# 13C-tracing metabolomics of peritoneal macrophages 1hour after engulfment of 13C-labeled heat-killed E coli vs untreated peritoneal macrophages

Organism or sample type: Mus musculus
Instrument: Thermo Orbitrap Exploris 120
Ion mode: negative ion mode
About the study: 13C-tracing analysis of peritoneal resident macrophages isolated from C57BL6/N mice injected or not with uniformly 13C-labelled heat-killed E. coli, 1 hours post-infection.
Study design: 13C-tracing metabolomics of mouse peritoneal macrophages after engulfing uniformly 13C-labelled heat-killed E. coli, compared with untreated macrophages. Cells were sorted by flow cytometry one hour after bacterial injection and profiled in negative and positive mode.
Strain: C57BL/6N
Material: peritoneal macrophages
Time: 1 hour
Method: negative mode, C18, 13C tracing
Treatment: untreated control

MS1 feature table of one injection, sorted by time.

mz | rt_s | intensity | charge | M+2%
401.130 | 224 | 3.6e5 | - | -
866.592 | 224 | 3.6e5 | 1 | -
816.576 | 224 | 3.4e5 | 1 | -
227.202 | 224 | 2.7e5 | - | -
257.139 | 224 | 2.6e5 | - | -
411.170 | 224 | 2.5e5 | - | -
285.083 | 224 | 2.5e5 | - | -
459.327 | 224 | 2.4e5 | - | -
764.545 | 224 | 2.3e5 | 1 | -
317.161 | 224 | 2.2e5 | - | -
778.559 | 224 | 2.2e5 | - | -
804.612 | 224 | 2.2e5 | 1 | -
259.155 | 224 | 1.5e5 | - | -
205.110 | 224 | 1.3e5 | - | -
379.083 | 224 | 1.3e5 | - | -
776.581 | 224 | 1.3e5 | - | -
776.542 | 224 | 1.3e5 | - | -
387.202 | 224 | 1.2e5 | - | -
345.192 | 224 | 1.1e5 | - | -
892.608 | 224 | 1.0e5 | - | -
159.103 | 224 | 9.7e4 | - | -
213.186 | 224 | 9.5e4 | - | -
401.218 | 224 | 9.2e4 | - | -
283.155 | 224 | 8.9e4 | - | -
844.608 | 224 | 6.0e5 | 1 | -
341.109 | 224 | 3.5e5 | - | -
160.936 | 224 | 3.3e5 | - | -
457.365 | 224 | 1.7e5 | - | -
500.278 | 224 | 1.4e5 | - | -
387.115 | 224 | 1.3e5 | - | -
173.082 | 224 | 7.3e5 | - | -
161.046 | 224 | 4.1e5 | - | -
343.995 | 224 | 4.8e5 | - | -
201.113 | 224 | 3.9e5 | - | -
122.072 | 224 | 1.2e5 | - | -
132.868 | 225 | 2.2e5 | - | -
116.972 | 225 | 1.3e5 | - | -
232.925 | 225 | 1.2e5 | - | -
566.383 | 225 | 1.1e5 | - | -
185.044 | 225 | 9.6e4 | - | -
